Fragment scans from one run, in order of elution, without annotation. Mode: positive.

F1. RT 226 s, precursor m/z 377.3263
x = 125.064 | y = 211 / x = 131.087 | y = 237 / x = 139.073 | y = 219 / x = 209.977 | y = 230 / x = 220.937 | y = 350 /
x = 242.093 | y = 233 / x = 294.222 | y = 211 / x = 297.183 | y = 755 / x = 298.186 | y = 219 / x = 308.155 | y = 255 /
x = 308.996 | y = 244 / x = 316.148 | y = 237 / x = 327.667 | y = 222 / x = 357.186 | y = 263 / x = 357.253 | y = 270 /
x = 365.168 | y = 248 / x = 375.120 | y = 215 / x = 375.213 | y = 999

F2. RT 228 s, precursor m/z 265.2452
x = 97.028 | y = 450 / x = 143.090 | y = 459 / x = 151.059 | y = 504 / x = 156.904 | y = 540 / x = 163.077 | y = 522 /
x = 166.082 | y = 477 / x = 173.135 | y = 603 / x = 185.940 | y = 459 / x = 204.037 | y = 486 / x = 206.062 | y = 522 /
x = 213.163 | y = 486 / x = 217.106 | y = 558 / x = 225.150 | y = 459 / x = 233.111 | y = 459 / x = 235.107 | y = 540 /
x = 247.178 | y = 585 / x = 249.146 | y = 522 / x = 263.157 | y = 999

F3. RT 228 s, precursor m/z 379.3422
x = 131.087 | y = 70 / x = 163.077 | y = 75 / x = 173.101 | y = 70 / x = 180.068 | y = 100 / x = 203.111 | y = 66 /
x = 239.062 | y = 67 / x = 243.091 | y = 73 / x = 249.153 | y = 76 / x = 278.111 | y = 78 / x = 285.082 | y = 82 /
x = 290.191 | y = 73 / x = 293.098 | y = 64 / x = 298.187 | y = 69 / x = 316.201 | y = 61 / x = 345.246 | y = 69 /
x = 366.180 | y = 63 / x = 377.192 | y = 133 / x = 377.228 | y = 999

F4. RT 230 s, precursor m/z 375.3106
x = 97.012 | y = 460 / x = 109.113 | y = 390 / x = 143.108 | y = 382 / x = 149.149 | y = 453 / x = 171.927 | y = 484 /
x = 187.128 | y = 406 / x = 223.134 | y = 414 / x = 236.109 | y = 406 / x = 262.082 | y = 398 / x = 299.160 | y = 382 /
x = 315.013 | y = 445 / x = 332.344 | y = 414 / x = 336.072 | y = 359 / x = 336.222 | y = 421 / x = 342.670 | y = 429 /
x = 346.352 | y = 414 / x = 373.189 | y = 999 / x = 373.226 | y = 601

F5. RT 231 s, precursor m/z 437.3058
x = 134.017 | y = 285 / x = 152.119 | y = 285 / x = 153.072 | y = 357 / x = 241.181 | y = 296 / x = 245.177 | y = 329 /
x = 247.097 | y = 290 / x = 271.754 | y = 318 / x = 311.144 | y = 340 / x = 356.205 | y = 301 / x = 363.211 | y = 536 /
x = 367.170 | y = 312 / x = 373.108 | y = 318 / x = 393.201 | y = 312 / x = 396.219 | y = 324 / x = 420.248 | y = 301 /
x = 434.260 | y = 407 / x = 435.188 | y = 541 / x = 435.226 | y = 999

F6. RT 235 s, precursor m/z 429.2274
x = 173.976 | y = 187 / x = 193.047 | y = 435 / x = 201.097 | y = 169 / x = 237.075 | y = 296 / x = 238.078 | y = 181 /
x = 255.187 | y = 178 / x = 297.037 | y = 314 / x = 331.188 | y = 178 / x = 341.066 | y = 586 / x = 349.196 | y = 468 /
x = 355.186 | y = 217 / x = 362.185 | y = 181 / x = 381.152 | y = 178 / x = 382.707 | y = 169 / x = 385.092 | y = 999 /
x = 425.186 | y = 169 / x = 427.153 | y = 226 / x = 427.242 | y = 199

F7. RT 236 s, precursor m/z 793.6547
x = 145.104 | y = 48 / x = 224.115 | y = 38 / x = 229.280 | y = 36 / x = 313.135 | y = 36 / x = 335.179 | y = 56 /
x = 373.200 | y = 45 / x = 377.230 | y = 57 / x = 379.243 | y = 170 / x = 379.305 | y = 43 / x = 380.249 | y = 48 /
x = 394.150 | y = 38 / x = 407.498 | y = 46 / x = 437.193 | y = 999 / x = 438.197 | y = 353 / x = 439.196 | y = 91 /
x = 441.228 | y = 73 / x = 459.161 | y = 41 / x = 567.206 | y = 36

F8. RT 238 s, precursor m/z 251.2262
x = 50.076 | y = 98 / x = 60.017 | y = 78 / x = 109.063 | y = 180 / x = 119.090 | y = 87 / x = 120.123 | y = 78 /
x = 123.025 | y = 95 / x = 127.036 | y = 83 / x = 167.057 | y = 84 / x = 175.154 | y = 90 / x = 196.106 | y = 78 /
x = 199.150 | y = 131 / x = 219.097 | y = 188 / x = 221.102 | y = 80 / x = 229.114 | y = 84 / x = 235.167 | y = 559 /
x = 241.131 | y = 89 / x = 249.109 | y = 999 / x = 249.178 | y = 185

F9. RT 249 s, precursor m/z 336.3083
x = 150.030 | y = 495 / x = 179.958 | y = 485 / x = 184.127 | y = 475 / x = 196.122 | y = 524 / x = 208.101 | y = 485 /
x = 211.062 | y = 505 / x = 211.155 | y = 514 / x = 214.167 | y = 524 / x = 235.129 | y = 505 / x = 246.790 | y = 543 /
x = 265.175 | y = 524 / x = 293.208 | y = 815 / x = 303.113 | y = 524 / x = 317.202 | y = 679 / x = 319.194 | y = 505 /
x = 321.148 | y = 999 / x = 327.174 | y = 475 / x = 334.198 | y = 514

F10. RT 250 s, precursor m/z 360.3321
x = 91.053 | y = 905 / x = 138.129 | y = 848 / x = 145.102 | y = 999 / x = 158.967 | y = 848 / x = 178.073 | y = 886 /
x = 181.048 | y = 848 / x = 221.226 | y = 867 / x = 235.019 | y = 867 / x = 267.168 | y = 942 / x = 280.868 | y = 848 /
x = 282.194 | y = 867 / x = 282.913 | y = 867 / x = 292.167 | y = 848 / x = 297.703 | y = 980 / x = 301.156 | y = 867 /
x = 302.220 | y = 848 / x = 340.199 | y = 980 / x = 358.205 | y = 980

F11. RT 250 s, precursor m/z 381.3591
x = 281.135 | y = 63 / x = 297.139 | y = 40 / x = 379.186 | y = 74 / x = 379.245 | y = 999

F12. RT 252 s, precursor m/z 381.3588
x = 117.067 | y = 37 / x = 281.135 | y = 69 / x = 319.143 | y = 40 / x = 379.244 | y = 999

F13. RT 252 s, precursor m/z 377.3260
x = 75.063 | y = 433 / x = 171.041 | y = 464 / x = 197.091 | y = 362 / x = 211.160 | y = 346 / x = 217.196 | y = 385 /
x = 222.943 | y = 346 / x = 246.993 | y = 393 / x = 265.182 | y = 354 / x = 277.218 | y = 606 / x = 278.930 | y = 354 /
x = 301.139 | y = 409 / x = 302.144 | y = 441 / x = 307.766 | y = 441 / x = 310.242 | y = 362 / x = 322.176 | y = 417 /
x = 324.335 | y = 417 / x = 349.053 | y = 441 / x = 375.217 | y = 999

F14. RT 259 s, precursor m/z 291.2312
x = 97.101 | y = 253 / x = 119.084 | y = 567 / x = 133.065 | y = 352 / x = 149.095 | y = 389 / x = 160.130 | y = 338 /
x = 165.097 | y = 253 / x = 177.084 | y = 267 / x = 187.147 | y = 244 / x = 198.103 | y = 319 / x = 223.133 | y = 356 /
x = 253.085 | y = 258 / x = 255.172 | y = 380 / x = 261.129 | y = 249 / x = 273.182 | y = 999 / x = 274.232 | y = 281 /
x = 289.137 | y = 539 / x = 289.176 | y = 704 / x = 289.211 | y = 610

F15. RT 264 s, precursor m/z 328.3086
x = 131.089 | y = 171 / x = 137.021 | y = 181 / x = 137.059 | y = 253 / x = 151.107 | y = 171 / x = 157.009 | y = 197 /
x = 168.041 | y = 243 / x = 177.125 | y = 217 / x = 203.063 | y = 174 / x = 215.093 | y = 214 / x = 217.194 | y = 171 /
x = 235.095 | y = 181 / x = 243.137 | y = 171 / x = 269.170 | y = 171 / x = 277.179 | y = 999 / x = 278.174 | y = 276 /
x = 291.193 | y = 349 / x = 325.133 | y = 316 / x = 326.201 | y = 362

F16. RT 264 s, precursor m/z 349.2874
x = 120.086 | y = 494 / x = 135.076 | y = 461 / x = 145.100 | y = 483 / x = 169.103 | y = 472 / x = 170.007 | y = 505 /
x = 177.126 | y = 560 / x = 189.101 | y = 516 / x = 203.103 | y = 582 / x = 213.070 | y = 681 / x = 223.166 | y = 757 /
x = 241.045 | y = 571 / x = 251.161 | y = 593 / x = 253.059 | y = 582 / x = 259.131 | y = 505 / x = 291.165 | y = 999 /
x = 317.667 | y = 593 / x = 325.133 | y = 911 / x = 347.155 | y = 867

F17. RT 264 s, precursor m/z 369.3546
x = 148.043 | y = 91 / x = 206.111 | y = 88 / x = 275.196 | y = 114 / x = 290.208 | y = 76 / x = 291.156 | y = 999 /
x = 292.161 | y = 301 / x = 293.161 | y = 102 / x = 295.186 | y = 121 / x = 307.222 | y = 73 / x = 311.179 | y = 75 /
x = 328.223 | y = 252 / x = 331.865 | y = 98 / x = 332.193 | y = 81 / x = 335.223 | y = 72 / x = 344.160 | y = 79 /
x = 367.140 | y = 104 / x = 367.185 | y = 91 / x = 367.241 | y = 109

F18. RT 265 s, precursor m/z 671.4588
x = 139.078 | y = 264 / x = 195.063 | y = 347 / x = 223.098 | y = 365 / x = 281.096 | y = 712 / x = 295.116 | y = 361 /
x = 295.179 | y = 338 / x = 299.110 | y = 388 / x = 309.124 | y = 347 / x = 363.215 | y = 601 / x = 364.208 | y = 300 /
x = 367.136 | y = 495 / x = 385.145 | y = 407 / x = 394.264 | y = 333 / x = 395.163 | y = 999 / x = 481.201 | y = 351 /
x = 527.181 | y = 264 / x = 627.298 | y = 333 / x = 669.367 | y = 365

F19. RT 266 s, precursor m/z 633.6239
x = 112.998 | y = 55 / x = 165.096 | y = 61 / x = 173.140 | y = 70 / x = 243.106 | y = 55 / x = 286.125 | y = 63 /
x = 307.121 | y = 55 / x = 328.224 | y = 999 / x = 329.225 | y = 344 / x = 330.150 | y = 59 / x = 331.188 | y = 97 /
x = 345.172 | y = 58 / x = 363.202 | y = 53 / x = 379.236 | y = 101 / x = 419.282 | y = 75 / x = 425.256 | y = 55 /
x = 447.242 | y = 56 / x = 530.755 | y = 72 / x = 624.575 | y = 62

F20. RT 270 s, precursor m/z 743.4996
x = 258.085 | y = 287 / x = 295.118 | y = 589 / x = 321.241 | y = 277 / x = 328.224 | y = 471 / x = 367.133 | y = 292 /
x = 369.249 | y = 271 / x = 377.228 | y = 277 / x = 381.149 | y = 522 / x = 385.148 | y = 732 / x = 393.256 | y = 384 /
x = 424.858 | y = 271 / x = 437.191 | y = 999 / x = 438.193 | y = 343 / x = 471.242 | y = 292 / x = 472.191 | y = 277 /
x = 609.889 | y = 307 / x = 640.279 | y = 287 / x = 741.416 | y = 292

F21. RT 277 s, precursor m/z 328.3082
x = 106.917 | y = 965 / x = 133.097 | y = 749 / x = 151.109 | y = 699 / x = 187.057 | y = 699 / x = 199.116 | y = 732 /
x = 237.226 | y = 716 / x = 267.210 | y = 766 / x = 267.262 | y = 982 / x = 269.871 | y = 683 / x = 276.213 | y = 999 /
x = 277.176 | y = 632 / x = 284.173 | y = 666 / x = 285.002 | y = 716 / x = 286.280 | y = 865 / x = 286.936 | y = 782 /
x = 286.973 | y = 749 / x = 305.822 | y = 716 / x = 316.126 | y = 716

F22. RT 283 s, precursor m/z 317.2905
x = 85.046 | y = 45 / x = 119.082 | y = 69 / x = 134.981 | y = 43 / x = 162.970 | y = 59 / x = 181.161 | y = 49 /
x = 225.162 | y = 44 / x = 240.984 | y = 82 / x = 271.202 | y = 44 / x = 273.188 | y = 61 / x = 277.213 | y = 53 /
x = 279.143 | y = 46 / x = 295.116 | y = 49 / x = 299.198 | y = 999 / x = 300.201 | y = 258 / x = 301.201 | y = 42 /
x = 303.234 | y = 105 / x = 315.189 | y = 84 / x = 315.226 | y = 188

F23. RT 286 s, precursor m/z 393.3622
x = 133.106 | y = 113 / x = 169.106 | y = 107 / x = 185.011 | y = 129 / x = 197.085 | y = 99 / x = 225.162 | y = 99 /
x = 227.008 | y = 109 / x = 227.035 | y = 105 / x = 238.137 | y = 109 / x = 262.966 | y = 99 / x = 263.092 | y = 145 /
x = 282.093 | y = 101 / x = 286.027 | y = 119 / x = 292.204 | y = 97 / x = 299.199 | y = 131 / x = 317.209 | y = 999 /
x = 318.214 | y = 212 / x = 332.090 | y = 95 / x = 344.230 | y = 97

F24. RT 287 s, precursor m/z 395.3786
x = 299.199 | y = 59 / x = 300.203 | y = 36 / x = 317.165 | y = 40 / x = 317.209 | y = 999 / x = 318.215 | y = 205 /
x = 319.216 | y = 50 / x = 333.164 | y = 38 / x = 334.151 | y = 38 / x = 339.188 | y = 32 / x = 355.071 | y = 31 /
x = 371.168 | y = 33 / x = 393.261 | y = 682

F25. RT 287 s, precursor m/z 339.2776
x = 97.101 | y = 446 / x = 123.118 | y = 437 / x = 161.134 | y = 427 / x = 185.017 | y = 495 / x = 198.106 | y = 437 /
x = 199.137 | y = 437 / x = 223.157 | y = 504 / x = 228.170 | y = 427 / x = 234.041 | y = 504 / x = 239.213 | y = 543 /
x = 275.195 | y = 631 / x = 277.159 | y = 514 / x = 281.188 | y = 466 / x = 289.135 | y = 437 / x = 301.184 | y = 524 /
x = 321.181 | y = 999 / x = 322.180 | y = 446 / x = 337.109 | y = 475

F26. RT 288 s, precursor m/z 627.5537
x = 193.172 | y = 103 / x = 219.098 | y = 99 / x = 241.106 | y = 121 / x = 315.164 | y = 999 / x = 316.170 | y = 235 /
x = 317.205 | y = 176 / x = 318.208 | y = 105 / x = 319.165 | y = 114 / x = 331.188 | y = 129 / x = 332.197 | y = 108 /
x = 333.173 | y = 841 / x = 334.178 | y = 461 / x = 351.184 | y = 356 / x = 352.187 | y = 288 / x = 369.192 | y = 141 /
x = 592.376 | y = 112 / x = 609.382 | y = 255 / x = 610.388 | y = 246

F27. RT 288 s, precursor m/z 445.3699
x = 147.113 | y = 453 / x = 229.114 | y = 659 / x = 250.099 | y = 608 / x = 287.122 | y = 484 / x = 295.226 | y = 473 /
x = 312.876 | y = 566 / x = 315.162 | y = 731 / x = 333.176 | y = 999 / x = 352.185 | y = 669 / x = 354.194 | y = 473 /
x = 357.181 | y = 597 / x = 368.158 | y = 484 / x = 385.232 | y = 494 / x = 408.684 | y = 638 / x = 425.260 | y = 484 /
x = 427.215 | y = 484 / x = 429.237 | y = 566 / x = 442.232 | y = 556

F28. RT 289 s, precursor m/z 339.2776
x = 123.078 | y = 810 / x = 133.106 | y = 827 / x = 135.115 | y = 775 / x = 139.115 | y = 740 / x = 186.133 | y = 740 /
x = 187.073 | y = 844 / x = 199.130 | y = 723 / x = 207.112 | y = 810 / x = 217.141 | y = 861 / x = 237.153 | y = 775 /
x = 245.189 | y = 844 / x = 257.184 | y = 740 / x = 273.186 | y = 775 / x = 304.278 | y = 844 / x = 316.126 | y = 999 /
x = 321.179 | y = 792 / x = 323.255 | y = 740 / x = 337.197 | y = 758

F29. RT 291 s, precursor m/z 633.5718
x = 153.062 | y = 78 / x = 167.106 | y = 96 / x = 261.140 | y = 141 / x = 276.120 | y = 85 / x = 311.149 | y = 92 /
x = 315.161 | y = 76 / x = 321.182 | y = 190 / x = 322.179 | y = 135 / x = 337.169 | y = 81 / x = 339.191 | y = 999 /
x = 340.193 | y = 542 / x = 342.228 | y = 80 / x = 343.131 | y = 94 / x = 405.272 | y = 81 / x = 429.170 | y = 90 /
x = 528.259 | y = 101 / x = 533.150 | y = 78 / x = 631.316 | y = 99

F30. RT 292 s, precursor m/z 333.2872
x = 110.972 | y = 68 / x = 111.046 | y = 69 / x = 112.124 | y = 69 / x = 137.055 | y = 78 / x = 153.060 | y = 61 /
x = 175.148 | y = 64 / x = 194.116 | y = 73 / x = 217.146 | y = 67 / x = 235.122 | y = 65 / x = 235.144 | y = 77 /
x = 258.276 | y = 70 / x = 271.137 | y = 78 / x = 276.212 | y = 65 / x = 303.092 | y = 61 / x = 307.099 | y = 79 /
x = 315.164 | y = 93 / x = 331.083 | y = 61 / x = 331.187 | y = 999

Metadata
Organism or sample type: Cyanobacteria
MS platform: maXis
Preparation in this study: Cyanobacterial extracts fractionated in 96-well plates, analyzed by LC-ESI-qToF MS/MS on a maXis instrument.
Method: LC-ESI-qToF MS/MS, maXis
Dataset: Cyanobacteria
Accession: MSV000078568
